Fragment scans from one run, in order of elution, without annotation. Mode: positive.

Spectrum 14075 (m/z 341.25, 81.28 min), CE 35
[120.94,24]|[135.01,37]|[248.29,35]
[306.31,22]|[323.27,128]|[324.28,1000]

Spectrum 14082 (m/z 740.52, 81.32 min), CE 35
[599.50,1000]

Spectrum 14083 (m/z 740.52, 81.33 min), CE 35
[599.50,1000]|[600.60,194]

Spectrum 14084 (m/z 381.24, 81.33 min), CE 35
[263.00,29]|[290.47,34]|[321.17,28]
[323.05,31]|[335.19,25]|[363.27,1000]
[364.19,28]

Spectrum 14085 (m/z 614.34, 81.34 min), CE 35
[221.06,188]|[243.00,188]|[267.16,133]
[325.86,118]|[351.59,393]|[352.36,282]
[371.09,211]|[377.34,115]|[411.15,214]
[412.22,129]|[442.16,173]|[455.17,151]
[465.30,115]|[477.62,175]|[491.70,302]
[493.40,197]|[501.64,146]|[517.03,260]
[524.20,113]|[533.61,161]|[540.50,128]
[551.19,176]|[554.55,238]|[555.76,136]
[560.50,114]|[565.49,273]|[570.32,116]
[571.81,566]|[572.66,446]|[577.98,229]
[578.94,391]|[582.63,318]|[586.77,154]
[596.21,1000]|[597.29,552]|[605.77,323]

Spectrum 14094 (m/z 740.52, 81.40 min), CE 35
[599.50,1000]|[600.52,431]

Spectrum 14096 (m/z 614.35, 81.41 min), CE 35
[252.97,156]|[265.54,155]|[283.17,172]
[307.44,250]|[325.22,149]|[327.32,461]
[334.22,192]|[343.33,127]|[352.23,283]
[353.87,153]|[358.04,138]|[367.24,141]
[370.86,132]|[382.53,220]|[409.75,128]
[426.40,394]|[441.81,210]|[492.69,148]
[534.53,130]|[540.36,173]|[550.35,176]
[556.55,323]|[559.64,144]|[561.95,192]
[567.99,366]|[569.67,364]|[570.52,126]
[572.28,191]|[572.98,173]|[582.41,210]
[590.49,168]|[594.54,175]|[595.58,440]
[596.46,1000]|[597.24,484]|[604.99,314]

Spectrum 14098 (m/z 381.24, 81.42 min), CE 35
[321.26,34]|[363.23,1000]|[364.21,31]

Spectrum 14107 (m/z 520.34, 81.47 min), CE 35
[183.99,1000]|[502.37,606]

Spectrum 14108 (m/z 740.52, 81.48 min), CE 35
[599.50,1000]|[600.53,212]

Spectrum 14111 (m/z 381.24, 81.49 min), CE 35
[293.27,21]|[308.29,28]|[321.22,21]
[323.28,24]|[363.27,1000]|[364.31,23]

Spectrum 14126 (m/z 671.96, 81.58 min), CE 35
[192.96,158]|[232.02,140]|[282.15,198]
[295.36,206]|[297.21,234]|[334.84,201]
[351.15,158]|[363.06,189]|[373.41,227]
[379.20,137]|[423.25,146]|[434.38,145]
[489.46,220]|[497.29,142]|[499.39,393]
[503.70,176]|[522.13,459]|[522.95,141]
[531.48,524]|[551.35,131]|[566.94,160]
[573.25,269]|[583.60,266]|[606.63,233]
[609.74,206]|[611.40,195]|[625.40,232]
[630.61,240]|[635.55,392]|[637.58,307]
[639.61,149]|[650.20,671]|[653.51,986]
[654.55,1000]|[656.97,210]|[657.79,181]

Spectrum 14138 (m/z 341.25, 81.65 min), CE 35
[247.20,27]|[307.22,67]|[325.18,1000]

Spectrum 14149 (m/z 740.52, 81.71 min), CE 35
[599.51,1000]

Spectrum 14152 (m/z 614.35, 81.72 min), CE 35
[180.19,365]|[240.44,685]|[265.00,260]
[270.23,340]|[288.47,313]|[289.35,319]
[307.33,833]|[322.29,368]|[328.95,382]
[352.13,956]|[357.77,533]|[362.21,300]
[410.37,577]|[411.02,359]|[467.69,500]
[484.25,252]|[494.12,799]|[506.86,309]
[508.61,341]|[510.67,384]|[523.92,355]
[539.55,625]|[540.37,704]|[542.36,327]
[554.78,504]|[555.50,422]|[560.77,247]
[568.23,515]|[572.27,303]|[575.97,373]
[578.68,614]|[579.48,320]|[582.16,302]
[596.59,1000]|[597.38,840]|[614.69,403]

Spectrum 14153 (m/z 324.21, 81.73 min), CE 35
[212.05,30]|[268.14,1000]

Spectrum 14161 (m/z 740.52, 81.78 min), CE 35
[599.52,1000]

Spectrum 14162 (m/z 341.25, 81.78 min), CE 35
[247.32,24]|[307.31,52]|[325.17,1000]

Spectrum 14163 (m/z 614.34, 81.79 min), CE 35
[271.30,128]|[279.38,192]|[307.84,128]
[309.07,293]|[326.25,225]|[334.45,390]
[352.14,180]|[372.00,438]|[382.22,267]
[412.50,171]|[435.24,240]|[440.23,285]
[474.47,143]|[481.38,157]|[498.21,153]
[516.52,301]|[517.24,151]|[520.22,253]
[522.70,299]|[540.49,299]|[551.32,221]
[554.90,164]|[555.66,133]|[567.62,161]
[569.63,245]|[572.18,371]|[573.44,143]
[576.18,249]|[578.10,383]|[579.14,223]
[587.45,161]|[595.31,280]|[596.33,1000]
[597.27,140]|[599.67,347]|[605.87,217]

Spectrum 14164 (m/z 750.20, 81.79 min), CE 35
[234.95,514]|[256.90,402]|[287.20,362]
[339.33,351]|[401.41,917]|[419.00,441]
[421.30,623]|[429.44,569]|[433.40,441]
[444.78,454]|[451.27,439]|[506.84,344]
[529.43,709]|[545.22,530]|[549.41,415]
[562.42,630]|[601.53,326]|[619.31,380]
[645.06,350]|[655.30,555]|[661.22,420]
[662.39,871]|[673.21,359]|[679.66,362]
[683.11,675]|[687.44,684]|[689.43,415]
[703.13,405]|[714.29,555]|[716.01,404]
[716.72,325]|[727.55,414]|[732.13,1000]
[732.76,772]|[738.66,576]|[740.95,487]

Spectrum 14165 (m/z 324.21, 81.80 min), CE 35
[212.03,35]|[268.12,1000]

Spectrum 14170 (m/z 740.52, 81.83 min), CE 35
[599.53,1000]

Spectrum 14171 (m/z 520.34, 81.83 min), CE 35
[183.99,1000]|[502.37,676]

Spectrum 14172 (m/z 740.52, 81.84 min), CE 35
[599.56,1000]|[600.55,216]

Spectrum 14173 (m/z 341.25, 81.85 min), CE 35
[247.17,25]|[307.32,58]|[325.19,1000]

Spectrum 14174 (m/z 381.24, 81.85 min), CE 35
[291.27,26]|[323.28,44]|[335.20,22]
[363.24,1000]|[364.36,27]|[372.05,22]

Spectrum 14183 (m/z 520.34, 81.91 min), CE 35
[184.07,1000]|[501.89,26]|[502.51,554]

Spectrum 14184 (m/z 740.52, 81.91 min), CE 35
[599.49,1000]|[600.52,225]

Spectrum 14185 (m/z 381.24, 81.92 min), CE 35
[293.25,28]|[321.13,24]|[323.16,29]
[363.26,1000]|[364.33,30]

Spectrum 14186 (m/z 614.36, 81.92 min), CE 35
[286.23,184]|[295.91,530]|[334.24,248]
[349.63,227]|[350.49,147]|[352.27,159]
[358.28,289]|[368.38,185]|[374.95,286]
[385.11,347]|[393.60,215]|[394.32,188]
[399.79,339]|[427.30,201]|[429.38,178]
[459.12,219]|[471.78,298]|[481.59,190]
[483.43,235]|[497.32,245]|[512.41,246]
[535.31,211]|[540.37,257]|[548.02,161]
[554.73,363]|[556.35,500]|[565.88,233]
[572.22,684]|[573.12,296]|[576.46,278]
[581.75,304]|[587.22,175]|[590.98,446]
[595.92,1000]|[596.68,808]|[597.51,608]

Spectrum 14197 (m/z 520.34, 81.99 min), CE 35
[183.97,1000]|[502.41,615]

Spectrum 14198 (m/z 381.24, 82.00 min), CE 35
[267.24,26]|[308.47,26]|[363.24,1000]

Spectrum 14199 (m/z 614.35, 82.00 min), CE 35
[180.16,443]|[303.07,284]|[305.47,211]
[315.81,281]|[334.35,493]|[335.33,251]
[350.70,254]|[357.78,474]|[362.32,247]
[392.28,206]|[405.33,360]|[408.50,329]
[409.18,215]|[416.35,245]|[421.43,444]
[438.42,549]|[493.59,466]|[497.28,276]
[523.83,400]|[525.56,207]|[526.38,578]
[532.46,285]|[537.89,250]|[540.36,223]
[542.48,218]|[555.23,735]|[556.47,295]
[561.14,316]|[562.04,361]|[566.24,264]
[572.43,502]|[573.30,365]|[579.24,390]
[595.45,703]|[596.49,1000]|[597.33,290]

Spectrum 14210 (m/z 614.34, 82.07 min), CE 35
[180.02,327]|[265.12,158]|[270.97,224]
[306.65,171]|[309.44,193]|[310.16,204]
[334.45,292]|[351.90,180]|[358.97,287]
[363.07,133]|[377.07,136]|[382.46,289]
[384.71,137]|[387.11,191]|[395.30,198]
[406.06,155]|[413.27,133]|[415.37,138]
[456.49,135]|[477.06,133]|[484.25,196]
[500.88,427]|[518.17,252]|[540.52,203]
[558.49,156]|[568.42,209]|[572.34,140]
[573.22,405]|[578.50,192]|[579.20,179]
[581.94,677]|[585.04,202]|[590.35,153]
[591.39,223]|[596.48,1000]|[597.40,170]

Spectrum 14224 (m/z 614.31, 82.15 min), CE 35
[212.29,155]|[252.13,222]|[253.39,490]
[284.27,283]|[289.20,188]|[291.35,147]
[295.95,155]|[305.11,324]|[313.15,235]
[334.28,197]|[352.09,363]|[353.15,174]
[396.17,156]|[399.28,300]|[408.63,432]
[415.34,152]|[449.58,199]|[466.51,195]
[481.38,179]|[509.42,243]|[510.07,166]
[524.17,189]|[525.02,390]|[537.30,247]
[555.28,848]|[556.38,164]|[572.43,259]
[573.52,191]|[578.21,1000]|[592.45,207]
[593.23,399]|[595.49,693]|[596.40,744]
[597.13,233]|[602.39,146]|[605.74,150]

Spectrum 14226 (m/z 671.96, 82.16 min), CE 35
[222.74,295]|[284.11,267]|[295.52,205]
[307.14,204]|[323.24,282]|[325.25,218]
[351.24,234]|[387.21,628]|[394.04,294]
[395.30,197]|[399.06,204]|[411.28,279]
[425.40,196]|[427.24,243]|[433.20,243]
[463.64,240]|[481.67,278]|[491.33,321]
[492.21,261]|[513.10,225]|[522.72,323]
[538.58,245]|[554.36,412]|[567.15,728]
[569.56,264]|[573.67,428]|[582.87,326]
[585.46,259]|[593.80,570]|[597.30,230]
[612.65,539]|[613.63,292]|[624.95,531]
[636.45,201]|[653.33,573]|[654.06,1000]

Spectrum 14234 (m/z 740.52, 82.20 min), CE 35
[599.50,1000]

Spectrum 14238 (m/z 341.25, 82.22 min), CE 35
[307.25,69]|[325.20,1000]

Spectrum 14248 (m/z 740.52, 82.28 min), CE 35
[599.51,1000]

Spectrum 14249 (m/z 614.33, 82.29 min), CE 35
[196.04,143]|[268.33,257]|[281.09,169]
[299.30,115]|[307.33,121]|[310.30,194]
[311.11,214]|[337.75,186]|[341.03,191]
[351.34,152]|[354.26,138]|[357.44,227]
[382.86,144]|[434.14,129]|[479.15,134]
[480.66,121]|[484.38,394]|[494.02,131]
[522.52,149]|[528.25,191]|[552.24,158]
[554.90,219]|[556.24,212]|[562.73,124]
[564.45,124]|[568.59,125]|[571.09,457]
[572.66,778]|[578.26,184]|[579.35,468]
[581.80,238]|[582.58,141]|[583.23,138]
[591.37,149]|[595.96,1000]|[597.00,538]

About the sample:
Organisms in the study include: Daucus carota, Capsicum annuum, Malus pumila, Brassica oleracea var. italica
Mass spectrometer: LTQ-FT (Thermo Fisher Scientific)
This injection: tissue: fruit; organism: Malus pumila; isolate: KDRI2022_SE62_KP001
Dataset: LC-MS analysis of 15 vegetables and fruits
